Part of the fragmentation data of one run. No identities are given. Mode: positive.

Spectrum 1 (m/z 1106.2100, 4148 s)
554.653|0.52;553.709|1.00;552.770|0.51

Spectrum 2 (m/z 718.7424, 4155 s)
701.821|1.00;700.869|0.61;699.930|0.17;686.830|0.08;683.871|0.14;682.846|0.06;662.834|0.11;661.771|0.10;577.621|0.52;184.178|0.05

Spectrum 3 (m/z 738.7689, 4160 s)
721.724|0.31;720.787|1.00;703.862|0.15;682.731|0.11;680.843|0.13;673.909|0.15;607.752|0.31;606.749|0.10;439.537|0.10;378.330|0.16

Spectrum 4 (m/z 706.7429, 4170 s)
689.828|0.29;688.881|0.17;687.947|0.03;674.899|0.02;671.796|1.00;653.850|0.11;632.821|0.04;622.938|0.02;184.037|0.03

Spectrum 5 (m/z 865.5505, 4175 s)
848.755|0.10;848.046|0.17;847.000|0.07;806.841|0.09;805.870|0.02;552.686|0.04;491.596|1.00;340.076|0.12

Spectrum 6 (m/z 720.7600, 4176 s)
702.743|0.05;184.073|1.00;123.116|0.02;109.101|0.03;97.101|0.02;95.085|0.02

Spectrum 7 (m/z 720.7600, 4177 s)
703.829|1.00;702.964|0.70;701.922|0.19;685.812|0.39;662.872|0.07;579.658|0.07;381.397|0.05;367.349|0.07;325.285|0.06;184.012|0.08

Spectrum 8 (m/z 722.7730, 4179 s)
705.870|1.00;705.022|0.41;703.968|0.07;687.881|0.48;669.851|0.17;664.637|0.05;663.652|0.03;662.912|0.04;660.041|0.03;647.802|0.12

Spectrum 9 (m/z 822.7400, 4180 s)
805.882|0.35;577.618|0.40;576.647|0.27;551.592|1.00;550.618|0.82;549.608|0.56;548.632|0.28;524.582|0.15;523.573|0.44;522.573|0.41

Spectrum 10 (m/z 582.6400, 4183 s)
564.824|0.04;563.947|1.00

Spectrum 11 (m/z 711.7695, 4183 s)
581.642|0.15;580.638|1.00;132.138|0.21

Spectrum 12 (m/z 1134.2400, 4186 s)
582.643|0.51;581.640|1.00;580.637|0.44;554.612|0.44;553.609|0.91;552.606|0.44;297.334|0.04;296.330|0.04

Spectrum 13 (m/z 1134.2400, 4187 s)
1134.237|0.03;583.485|0.02;582.722|0.53;581.766|1.00;580.797|0.49;554.703|0.43;553.749|0.90;552.778|0.47

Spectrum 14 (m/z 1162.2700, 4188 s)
582.644|0.48;581.640|1.00;580.637|0.50

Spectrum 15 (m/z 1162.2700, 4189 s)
582.709|0.51;581.778|1.00;580.868|0.54

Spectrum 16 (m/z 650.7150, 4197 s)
633.804|1.00;632.881|0.24;631.821|0.03;398.439|0.04;323.380|0.14;310.373|0.14;295.332|0.14;153.135|0.03

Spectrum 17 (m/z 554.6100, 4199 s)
554.613|1.00;536.603|0.13;535.600|0.33;325.365|0.03;301.329|0.09;300.325|0.08;298.337|0.13;297.334|0.83;296.331|0.62;283.318|0.03

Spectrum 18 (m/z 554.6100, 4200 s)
536.903|0.07;535.870|1.00

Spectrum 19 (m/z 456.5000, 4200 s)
410.454|0.03;368.419|0.03;340.383|0.04;330.361|0.03;329.358|0.05;312.354|0.04;311.353|0.04;302.331|0.92;301.328|1.00;300.325|0.23

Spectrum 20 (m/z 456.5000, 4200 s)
330.395|0.04;303.184|0.03;302.348|0.94;301.368|1.00;300.372|0.26

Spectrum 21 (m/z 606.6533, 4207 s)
589.825|0.08;588.805|1.00;587.840|0.07;533.731|0.07;294.367|0.09

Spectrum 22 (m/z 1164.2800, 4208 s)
584.650|0.16;583.647|0.66;582.643|1.00;581.640|0.67;580.638|0.17

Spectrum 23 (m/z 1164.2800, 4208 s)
584.747|0.18;583.768|0.69;582.795|1.00;581.826|0.69;580.862|0.17

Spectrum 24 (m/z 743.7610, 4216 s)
725.923|1.00;725.044|0.08;707.886|0.11;685.874|0.07;519.507|0.07;407.487|0.08;393.458|0.07;365.378|0.07;351.418|0.07;337.407|0.06

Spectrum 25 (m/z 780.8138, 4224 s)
763.867|0.32;762.906|1.00;762.011|0.14;745.967|0.26;727.930|0.16;721.689|0.20;716.148|0.20;639.787|0.22;392.350|0.26;389.450|0.14

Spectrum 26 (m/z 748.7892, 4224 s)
730.778|0.02;185.076|0.03;184.073|1.00;130.086|0.03;123.117|0.03

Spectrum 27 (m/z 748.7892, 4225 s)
731.911|0.35;730.941|0.27;730.120|0.04;713.895|1.00;712.894|0.06;695.917|0.12;674.890|0.07;607.791|0.05;364.353|0.07;184.072|0.08

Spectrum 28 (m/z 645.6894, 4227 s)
627.796|1.00;589.712|0.15;575.793|0.13;561.715|0.17;547.714|0.15;519.658|0.15;505.688|0.15;491.596|0.16;449.515|0.14;435.533|0.13

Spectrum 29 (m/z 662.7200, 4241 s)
645.830|0.55;644.840|0.49;643.959|0.03;627.861|0.07;626.818|0.06;604.722|0.03;602.657|0.04;341.234|0.07;285.108|0.03;284.339|1.00

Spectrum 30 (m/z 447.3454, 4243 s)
431.039|0.06;429.443|0.02;307.203|0.29;289.824|0.03;289.113|1.00;287.808|0.04;148.991|0.05;141.066|0.55;99.089|0.11;85.098|0.11

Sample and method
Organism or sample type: Homo sapiens
Mass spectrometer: LTQ Orbitrap Velos
Preparation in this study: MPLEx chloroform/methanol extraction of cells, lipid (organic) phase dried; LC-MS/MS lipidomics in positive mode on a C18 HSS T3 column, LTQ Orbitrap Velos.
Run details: time: 12 h; method: lipidomics LC-MS/MS, HSST3 column, positive mode; treatment: mock infection (control); material: primary lung fibroblasts
Study: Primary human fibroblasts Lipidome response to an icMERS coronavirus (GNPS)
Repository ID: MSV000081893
